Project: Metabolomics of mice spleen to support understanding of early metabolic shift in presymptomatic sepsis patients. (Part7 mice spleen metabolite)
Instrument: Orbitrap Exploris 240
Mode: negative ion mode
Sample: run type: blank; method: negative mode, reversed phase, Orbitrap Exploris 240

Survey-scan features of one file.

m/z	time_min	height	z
184.856	7.34	2.5e4	-
511.818	7.35	3.4e4	-
207.968	7.35	2.3e4	-
214.145	7.37	1.0e5	-
102.934	7.37	5.6e4	-
219.951	7.37	5.1e4	-
624.754	7.37	2.4e4	-
357.196	7.38	9.7e4	-
112.991	7.38	2.6e4	-
346.864	7.38	2.5e4	-
690.695	7.38	2.4e4	-
255.062	7.39	1.0e5	-
223.902	7.39	5.3e4	-
371.255	7.39	3.6e4	-
598.779	7.39	3.0e4	-
679.705	7.39	2.4e4	-
375.933	7.40	6.5e4	-
532.789	7.40	2.9e4	-
611.717	7.40	2.3e4	-
464.880	7.41	2.3e4	-
185.082	7.43	5.1e4	-
526.851	7.43	2.4e4	-
171.947	7.44	3.8e4	-
608.735	7.45	3.3e4	-
415.954	7.46	9.3e4	-
431.030	7.46	5.8e4	-
239.990	7.46	4.2e4	-
313.112	7.46	3.8e4	-
152.035	7.47	4.3e4	-
267.160	7.47	3.0e4	-
576.862	7.47	2.6e4	-
766.695	7.47	2.5e4	-
101.981	7.49	5.6e4	-
339.838	7.49	2.3e4	-
223.901	7.51	5.4e4	-
131.944	7.51	3.6e4	-
200.859	7.51	2.3e4	-
114.949	7.51	2.3e4	-
133.907	7.53	6.5e4	-
205.035	7.53	2.6e4	-
185.118	7.54	8.4e4	-
591.762	7.54	2.7e4	-
507.876	7.54	2.7e4	-
417.851	7.54	2.6e4	-
269.085	7.55	5.2e4	-
188.951	7.55	5.0e4	-
294.065	7.56	6.6e4	-
611.717	7.56	2.5e4	-
417.213	7.58	6.0e4	-
488.778	7.58	3.1e4	-
84.991	7.58	2.6e4	-
152.035	7.59	7.1e4	-
102.934	7.61	7.2e4	-
532.790	7.61	3.2e4	-
520.910	7.61	3.1e4	-
758.683	7.61	2.4e4	-
666.841	7.61	2.3e4	-
221.082	7.64	5.5e4	-
380.922	7.64	2.9e4	-
678.797	7.64	2.8e4	-
344.864	7.64	2.4e4	-
89.941	7.65	2.5e4	-
270.971	7.65	2.4e4	-
475.780	7.65	2.3e4	-
239.129	7.66	4.8e4	-
318.872	7.66	3.2e4	-
241.145	7.67	2.9e4	-
860.678	7.67	2.3e4	-
413.191	7.68	6.0e4	-
386.860	7.68	4.2e4	-
219.951	7.69	6.6e4	-
329.086	7.70	8.0e4	-
778.711	7.70	3.3e4	-
224.909	7.71	3.0e4	-
414.851	7.71	2.6e4	-
161.045	7.71	2.5e4	-
556.792	7.71	2.4e4	-
377.070	7.72	8.3e4	-
173.118	7.72	5.0e4	-
496.790	7.72	3.2e4	-
104.929	7.72	3.1e4	-
235.934	7.72	2.3e4	-
297.047	7.73	1.0e5	-
222.901	7.73	3.1e4	-
489.973	7.73	3.1e4	-
312.172	7.73	2.9e4	-
408.843	7.73	2.5e4	-
398.887	7.74	4.3e4	-
237.873	7.74	2.8e4	-
227.129	7.74	2.5e4	-
416.207	7.76	9.2e4	-
672.781	7.76	3.2e4	-
442.167	7.76	3.1e4	-
666.841	7.76	2.9e4	-
756.741	7.77	4.6e4	-
517.780	7.77	3.4e4	-
159.947	7.77	3.3e4	-
417.891	7.77	2.9e4	-
822.727	7.77	2.8e4	-
211.134	7.77	2.7e4	-
